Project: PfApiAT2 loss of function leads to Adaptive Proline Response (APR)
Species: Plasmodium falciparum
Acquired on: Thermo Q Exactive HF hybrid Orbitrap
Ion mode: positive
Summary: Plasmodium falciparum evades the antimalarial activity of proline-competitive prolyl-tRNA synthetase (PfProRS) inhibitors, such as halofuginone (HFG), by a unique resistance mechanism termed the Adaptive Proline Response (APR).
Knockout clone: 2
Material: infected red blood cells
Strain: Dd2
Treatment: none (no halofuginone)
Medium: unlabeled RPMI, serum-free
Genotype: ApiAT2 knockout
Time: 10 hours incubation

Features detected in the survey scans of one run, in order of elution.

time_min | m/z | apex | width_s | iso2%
6.05 | 651.144 | 4.0e5 | 2 | -
6.05 | 244.103 | 2.9e5 | 4 | -
6.06 | 230.140 | 1.9e6 | 24 | -
6.06 | 295.287 | 5.4e5 | 1 | -
6.06 | 187.218 | 4.9e5 | 3 | -
6.06 | 152.056 | 4.4e5 | 1 | -
6.06 | 114.092 | 3.2e5 | 99 | -
6.06 | 299.313 | 2.4e5 | 13 | -
6.07 | 218.211 | 3.4e5 | 13 | -
6.07 | 509.290 | 2.8e5 | 6 | -
6.07 | 132.165 | 3.9e5 | 7 | -
6.08 | 141.958 | 4.0e5 | 2 | -
6.08 | 565.353 | 3.1e5 | 6 | -
6.08 | 298.310 | 1.1e6 | 17 | -
6.08 | 182.190 | 5.8e5 | 7 | -
6.09 | 130.164 | 8.5e5 | 7 | -
6.09 | 131.156 | 4.3e5 | 7 | -
6.09 | 601.439 | 3.7e5 | 3 | -
6.09 | 214.100 | 2.5e5 | 9 | -
6.10 | 287.146 | 2.3e6 | 5 | -
6.10 | 203.139 | 1.0e6 | 6 | -
6.10 | 455.188 | 7.0e5 | 2 | -
6.10 | 131.165 | 2.7e5 | 3 | -
6.11 | 250.079 | 7.8e5 | 4 | -
6.11 | 259.282 | 7.8e5 | 4 | -
6.11 | 214.098 | 2.4e5 | 8 | -
6.12 | 637.467 | 6.5e5 | 4 | -
6.13 | 103.956 | 1.1e6 | 2 | -
6.13 | 159.030 | 4.7e5 | 61 | -
6.13 | 121.966 | 1.4e6 | 5 | -
6.13 | 123.964 | 6.2e5 | 5 | -
6.13 | 355.933 | 2.7e5 | 4 | -
6.14 | 353.935 | 5.1e5 | 5 | -
6.14 | 637.969 | 4.4e5 | 4 | -
6.14 | 412.984 | 4.0e5 | 6 | -
6.14 | 235.913 | 2.9e5 | 4 | -
6.14 | 233.914 | 4.0e5 | 3 | -
6.15 | 103.956 | 1.1e6 | 3 | -
6.15 | 105.954 | 5.6e5 | 5 | -
6.15 | 152.056 | 4.3e5 | 3 | -
